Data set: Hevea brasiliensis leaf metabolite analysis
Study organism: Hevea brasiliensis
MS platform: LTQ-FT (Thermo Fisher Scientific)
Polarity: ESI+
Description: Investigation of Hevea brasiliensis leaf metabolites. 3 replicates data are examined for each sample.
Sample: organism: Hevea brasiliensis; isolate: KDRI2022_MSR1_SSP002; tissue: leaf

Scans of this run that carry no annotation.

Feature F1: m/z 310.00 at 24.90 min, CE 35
281.98, 100 | 267.93, 54 | 247.15, 8 | 246.08, 53 | 245.36, 10 | 244.06, 28 | 209.14, 6 | 208.10, 5 | 204.07, 18 | 202.06, 9 | 177.01, 5

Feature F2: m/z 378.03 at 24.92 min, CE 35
309.99, 100

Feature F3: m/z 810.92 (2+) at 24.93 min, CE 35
1222.57, 4 | 1221.57, 8 | 1165.52, 11 | 1164.51, 18 | 1066.48, 4 | 1065.45, 8 | 994.40, 4 | 801.65, 5 | 793.94, 4 | 793.23, 5 | 788.15, 17 | 737.44, 7 | 736.57, 100 | 727.72, 5 | 722.62, 14 | 680.52, 23 | 679.85, 34 | 666.05, 14

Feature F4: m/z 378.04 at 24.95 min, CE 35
309.99, 100

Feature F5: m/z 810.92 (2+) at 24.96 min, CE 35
1222.60, 6 | 1221.56, 7 | 1165.60, 10 | 1164.52, 17 | 1066.45, 5 | 1065.45, 8 | 994.48, 4 | 801.64, 3 | 793.73, 8 | 792.82, 3 | 788.15, 17 | 737.46, 9 | 736.60, 100 | 727.73, 4 | 722.64, 14 | 680.93, 4 | 680.06, 51 | 666.11, 17

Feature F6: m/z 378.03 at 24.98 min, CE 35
309.99, 100

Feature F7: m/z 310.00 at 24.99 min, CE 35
282.02, 100 | 268.00, 56 | 247.06, 7 | 246.04, 59 | 245.21, 7 | 244.04, 29 | 211.14, 4 | 209.13, 7 | 208.13, 5 | 204.07, 19 | 202.07, 11 | 177.02, 5

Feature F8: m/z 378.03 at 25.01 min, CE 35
309.94, 100

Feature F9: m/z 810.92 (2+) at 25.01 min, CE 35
1222.56, 6 | 1221.54, 11 | 1165.54, 15 | 1164.51, 27 | 1066.50, 6 | 1065.50, 12 | 994.46, 6 | 793.20, 12 | 788.67, 13 | 787.93, 21 | 737.01, 68 | 736.38, 100 | 727.69, 8 | 723.18, 11 | 722.45, 18 | 680.48, 41 | 679.80, 45 | 666.06, 25

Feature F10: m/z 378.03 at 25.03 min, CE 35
309.97, 100

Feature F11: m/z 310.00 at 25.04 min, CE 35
282.00, 100 | 268.01, 53 | 247.14, 8 | 246.07, 57 | 245.21, 7 | 244.05, 30 | 240.08, 3 | 211.07, 3 | 209.14, 6 | 208.15, 5 | 203.96, 19 | 202.05, 9 | 177.01, 5

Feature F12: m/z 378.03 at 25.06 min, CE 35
309.96, 100

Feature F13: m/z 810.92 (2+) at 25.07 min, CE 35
1222.54, 6 | 1221.57, 11 | 1165.57, 16 | 1164.55, 29 | 1066.54, 6 | 1065.49, 13 | 994.42, 7 | 793.56, 12 | 792.83, 5 | 788.18, 30 | 737.02, 70 | 736.36, 100 | 728.11, 9 | 723.00, 10 | 722.38, 16 | 680.49, 34 | 679.87, 59 | 666.09, 26

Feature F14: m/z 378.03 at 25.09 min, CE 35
309.97, 100

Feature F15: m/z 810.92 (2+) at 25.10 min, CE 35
1222.57, 5 | 1221.56, 8 | 1165.56, 9 | 1164.52, 17 | 1066.51, 4 | 1065.45, 7 | 994.46, 4 | 793.21, 10 | 788.52, 10 | 787.89, 10 | 737.49, 7 | 736.58, 100 | 728.16, 4 | 723.14, 7 | 722.39, 8 | 681.04, 4 | 680.06, 52 | 666.08, 14

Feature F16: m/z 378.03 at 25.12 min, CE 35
309.94, 100

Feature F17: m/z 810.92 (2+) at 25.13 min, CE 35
1222.53, 6 | 1221.59, 6 | 1165.53, 10 | 1164.52, 18 | 1066.51, 4 | 1065.46, 9 | 994.46, 5 | 801.74, 3 | 794.11, 3 | 793.13, 7 | 788.04, 15 | 737.39, 11 | 736.56, 100 | 727.69, 5 | 722.64, 16 | 680.93, 6 | 680.04, 56 | 666.06, 13

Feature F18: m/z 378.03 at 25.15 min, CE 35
310.00, 100

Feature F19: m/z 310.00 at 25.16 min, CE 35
282.00, 100 | 267.92, 56 | 247.09, 8 | 246.07, 59 | 245.22, 6 | 244.04, 31 | 240.07, 3 | 209.08, 6 | 208.09, 6 | 204.02, 19 | 202.06, 9 | 176.97, 6 | 175.06, 4

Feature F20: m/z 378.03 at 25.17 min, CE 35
310.01, 100

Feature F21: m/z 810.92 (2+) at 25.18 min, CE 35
1222.57, 4 | 1221.56, 7 | 1165.53, 9 | 1164.50, 16 | 1065.49, 8 | 994.42, 4 | 801.65, 4 | 793.20, 7 | 788.10, 18 | 737.47, 9 | 736.59, 100 | 727.82, 4 | 722.64, 12 | 680.53, 22 | 679.85, 32 | 666.05, 13

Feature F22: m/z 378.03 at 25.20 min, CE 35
309.95, 100

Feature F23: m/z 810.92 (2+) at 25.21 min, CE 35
1221.55, 13 | 1165.54, 16 | 1164.52, 29 | 1066.48, 6 | 1065.48, 12 | 994.44, 6 | 801.66, 6 | 793.28, 11 | 788.50, 15 | 787.90, 16 | 737.01, 74 | 736.38, 100 | 727.73, 9 | 723.09, 11 | 722.39, 15 | 680.50, 37 | 679.86, 54 | 666.08, 22

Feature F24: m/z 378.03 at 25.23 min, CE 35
309.94, 100

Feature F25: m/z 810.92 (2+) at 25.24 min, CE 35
1222.64, 4 | 1221.54, 7 | 1165.53, 9 | 1164.50, 17 | 1066.51, 4 | 1065.45, 7 | 994.50, 3 | 793.20, 7 | 788.15, 17 | 737.45, 9 | 736.58, 100 | 727.72, 5 | 722.62, 13 | 680.46, 28 | 679.84, 29 | 666.08, 15

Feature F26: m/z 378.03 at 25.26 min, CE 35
309.99, 100

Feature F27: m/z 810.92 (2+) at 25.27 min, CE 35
1222.64, 6 | 1221.56, 8 | 1165.54, 10 | 1164.49, 17 | 1066.46, 4 | 1065.45, 8 | 994.41, 4 | 801.71, 3 | 794.02, 4 | 793.21, 7 | 788.12, 22 | 737.46, 8 | 736.59, 100 | 727.71, 4 | 722.57, 14 | 680.48, 28 | 679.80, 31 | 666.07, 17

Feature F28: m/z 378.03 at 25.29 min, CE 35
309.97, 100

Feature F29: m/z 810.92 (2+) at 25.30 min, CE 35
1222.56, 4 | 1221.58, 8 | 1165.55, 10 | 1164.50, 19 | 1066.52, 4 | 1065.49, 8 | 994.47, 4 | 793.22, 8 | 788.10, 18 | 737.45, 7 | 736.58, 100 | 727.72, 6 | 723.07, 8 | 722.38, 8 | 680.50, 24 | 679.85, 34 | 666.53, 7 | 665.84, 8

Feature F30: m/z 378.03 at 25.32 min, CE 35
309.96, 100

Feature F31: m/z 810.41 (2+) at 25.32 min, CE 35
1222.58, 8 | 1221.54, 11 | 1165.57, 15 | 1164.52, 27 | 1066.49, 6 | 1065.40, 12 | 994.44, 7 | 801.60, 7 | 793.67, 11 | 792.83, 6 | 788.12, 29 | 737.00, 74 | 736.37, 100 | 728.06, 9 | 722.62, 23 | 680.90, 9 | 680.05, 85 | 666.11, 26

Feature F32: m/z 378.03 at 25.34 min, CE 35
309.97, 100

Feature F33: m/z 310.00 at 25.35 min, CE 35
281.98, 100 | 267.92, 59 | 247.07, 9 | 246.03, 57 | 245.15, 6 | 244.04, 29 | 239.99, 3 | 211.10, 3 | 209.05, 6 | 208.03, 6 | 204.06, 18 | 202.06, 11 | 176.96, 6

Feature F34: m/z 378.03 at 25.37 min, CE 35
309.96, 100

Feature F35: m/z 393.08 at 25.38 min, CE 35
375.07, 7 | 247.03, 100 | 229.03, 13

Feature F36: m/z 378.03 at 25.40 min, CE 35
309.97, 100

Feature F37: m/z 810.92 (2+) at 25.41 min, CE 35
1222.60, 5 | 1221.55, 8 | 1165.57, 9 | 1164.50, 17 | 1066.49, 4 | 1065.45, 8 | 994.42, 4 | 801.65, 4 | 793.19, 9 | 788.62, 7 | 787.91, 12 | 737.44, 8 | 736.59, 100 | 727.75, 6 | 722.65, 14 | 680.48, 28 | 679.82, 31 | 666.09, 15

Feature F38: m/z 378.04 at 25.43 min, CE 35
309.97, 100

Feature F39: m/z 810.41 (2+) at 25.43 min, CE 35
1222.56, 5 | 1221.59, 9 | 1165.53, 11 | 1164.48, 17 | 1066.55, 3 | 1065.44, 7 | 994.50, 5 | 801.62, 3 | 793.61, 10 | 792.74, 3 | 788.11, 16 | 737.40, 12 | 736.56, 100 | 727.75, 5 | 722.61, 14 | 680.99, 5 | 680.05, 51 | 666.08, 15

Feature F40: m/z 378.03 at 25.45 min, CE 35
309.98, 100

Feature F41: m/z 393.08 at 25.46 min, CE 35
375.07, 9 | 247.03, 100 | 229.04, 15

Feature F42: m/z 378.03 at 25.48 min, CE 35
309.95, 100

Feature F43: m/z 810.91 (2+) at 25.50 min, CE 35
1222.56, 8 | 1221.56, 12 | 1165.60, 14 | 1164.51, 30 | 1066.54, 8 | 1065.50, 14 | 994.46, 8 | 801.62, 6 | 793.21, 13 | 788.09, 30 | 736.96, 89 | 736.30, 100 | 727.71, 8 | 723.14, 11 | 722.39, 11 | 680.98, 10 | 680.03, 94 | 666.01, 21

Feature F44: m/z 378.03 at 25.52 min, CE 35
309.95, 100

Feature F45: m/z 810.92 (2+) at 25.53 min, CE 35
1222.55, 5 | 1221.52, 7 | 1165.55, 9 | 1164.53, 17 | 1066.54, 4 | 1065.48, 7 | 994.45, 5 | 801.66, 4 | 793.21, 9 | 788.63, 9 | 787.91, 10 | 737.45, 7 | 736.57, 100 | 727.95, 4 | 722.61, 13 | 680.99, 5 | 680.06, 53 | 666.09, 14

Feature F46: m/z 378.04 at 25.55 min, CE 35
309.98, 100

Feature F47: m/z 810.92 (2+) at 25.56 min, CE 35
1222.57, 4 | 1221.57, 7 | 1165.54, 9 | 1164.51, 16 | 1066.47, 4 | 1065.48, 8 | 994.44, 4 | 801.66, 4 | 794.01, 3 | 793.21, 7 | 788.10, 19 | 737.45, 8 | 736.57, 100 | 727.70, 6 | 722.60, 15 | 680.47, 25 | 679.80, 28 | 666.12, 14

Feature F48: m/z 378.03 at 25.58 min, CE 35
309.98, 100

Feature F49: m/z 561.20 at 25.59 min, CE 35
543.21, 8 | 399.17, 100 | 381.22, 5 | 365.23, 4 | 363.24, 5 | 351.24, 10 | 309.11, 4

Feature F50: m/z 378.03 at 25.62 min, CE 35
309.98, 100

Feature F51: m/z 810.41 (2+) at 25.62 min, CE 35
1222.56, 3 | 1221.55, 8 | 1165.56, 8 | 1164.54, 17 | 1066.49, 4 | 1065.48, 8 | 994.48, 5 | 801.62, 3 | 793.57, 7 | 792.81, 4 | 788.11, 19 | 737.44, 7 | 736.58, 100 | 727.68, 5 | 722.63, 15 | 680.45, 26 | 679.82, 32 | 666.06, 15

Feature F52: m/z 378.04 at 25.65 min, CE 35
309.98, 100

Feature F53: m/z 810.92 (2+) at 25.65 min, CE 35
1222.59, 8 | 1221.58, 11 | 1165.53, 15 | 1164.46, 27 | 1066.44, 6 | 1065.47, 13 | 994.48, 7 | 793.56, 10 | 788.14, 26 | 737.01, 70 | 736.35, 100 | 727.72, 7 | 723.04, 13 | 722.38, 13 | 680.46, 42 | 679.81, 50 | 666.46, 9 | 665.86, 15

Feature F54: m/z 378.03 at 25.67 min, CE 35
309.95, 100

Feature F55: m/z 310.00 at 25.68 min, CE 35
282.01, 100 | 267.91, 54 | 247.14, 8 | 246.06, 58 | 245.20, 7 | 244.07, 29 | 211.14, 3 | 209.20, 6 | 208.12, 5 | 203.97, 21 | 202.04, 10 | 176.99, 6 | 175.07, 3

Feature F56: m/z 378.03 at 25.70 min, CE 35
309.96, 100

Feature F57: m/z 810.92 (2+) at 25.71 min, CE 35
1222.58, 5 | 1221.54, 6 | 1165.54, 9 | 1164.53, 17 | 1066.50, 4 | 1065.49, 8 | 994.43, 4 | 801.72, 4 | 793.24, 8 | 788.09, 19 | 737.46, 8 | 736.58, 100 | 727.72, 4 | 723.12, 6 | 722.42, 8 | 680.11, 52 | 666.10, 13

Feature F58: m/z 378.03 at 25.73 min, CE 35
309.96, 100

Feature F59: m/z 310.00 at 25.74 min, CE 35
281.99, 100 | 267.99, 53 | 247.16, 9 | 246.07, 59 | 245.18, 7 | 244.06, 29 | 211.05, 3 | 209.09, 6 | 208.09, 5 | 203.97, 19 | 202.00, 9 | 177.02, 6 | 174.97, 3

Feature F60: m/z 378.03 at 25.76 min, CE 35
310.00, 100

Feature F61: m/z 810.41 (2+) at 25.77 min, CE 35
1222.57, 4 | 1221.55, 7 | 1165.55, 10 | 1164.50, 17 | 1066.51, 3 | 1065.51, 8 | 994.43, 4 | 794.08, 4 | 793.18, 7 | 788.13, 20 | 737.46, 9 | 736.60, 100 | 727.71, 4 | 722.60, 13 | 680.54, 24 | 679.86, 34 | 666.14, 16

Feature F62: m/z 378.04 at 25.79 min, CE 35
309.97, 100

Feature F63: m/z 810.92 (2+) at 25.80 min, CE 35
1222.62, 5 | 1221.55, 8 | 1165.58, 9 | 1164.51, 19 | 1065.50, 8 | 994.45, 4 | 801.67, 4 | 793.17, 8 | 788.63, 10 | 787.91, 11 | 737.44, 8 | 736.59, 100 | 727.73, 5 | 722.66, 15 | 680.50, 23 | 679.87, 35 | 666.58, 5 | 665.93, 11

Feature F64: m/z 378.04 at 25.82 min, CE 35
310.00, 100

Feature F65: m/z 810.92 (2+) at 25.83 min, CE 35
1222.57, 5 | 1221.55, 7 | 1165.56, 9 | 1164.54, 17 | 1066.51, 4 | 1065.50, 6 | 994.51, 4 | 801.72, 3 | 793.27, 9 | 788.11, 17 | 737.44, 8 | 736.59, 100 | 727.66, 5 | 723.20, 5 | 722.44, 10 | 681.01, 4 | 680.05, 51 | 666.11, 14

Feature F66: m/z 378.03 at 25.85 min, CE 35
309.95, 100

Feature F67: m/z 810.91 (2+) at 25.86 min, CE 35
1222.64, 6 | 1221.55, 7 | 1165.54, 11 | 1164.54, 18 | 1066.54, 4 | 1065.53, 8 | 994.44, 4 | 794.11, 3 | 793.19, 8 | 788.14, 19 | 737.45, 9 | 736.57, 100 | 727.70, 5 | 722.60, 13 | 680.97, 4 | 680.05, 54 | 666.03, 14

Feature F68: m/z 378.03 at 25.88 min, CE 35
309.97, 100

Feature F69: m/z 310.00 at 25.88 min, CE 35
281.98, 100 | 267.92, 52 | 247.07, 9 | 246.05, 57 | 245.10, 7 | 244.06, 30 | 211.14, 3 | 209.19, 6 | 208.09, 5 | 204.00, 19 | 201.97, 9 | 176.95, 6 | 175.07, 3

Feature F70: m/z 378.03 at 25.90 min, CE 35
309.96, 100

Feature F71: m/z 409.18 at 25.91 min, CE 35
391.20, 13 | 379.09, 4 | 377.18, 4 | 349.19, 26 | 319.19, 14 | 289.21, 16 | 255.16, 5 | 247.07, 82 | 231.17, 6 | 229.03, 6 | 203.06, 48 | 201.14, 17 | 185.02, 100

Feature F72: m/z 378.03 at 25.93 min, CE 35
309.97, 100

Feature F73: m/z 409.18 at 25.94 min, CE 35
391.36, 6 | 365.11, 5 | 349.20, 12 | 319.05, 10 | 289.15, 7 | 247.15, 61 | 203.15, 29 | 201.13, 9 | 185.02, 100

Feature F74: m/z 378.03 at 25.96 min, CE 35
310.00, 100
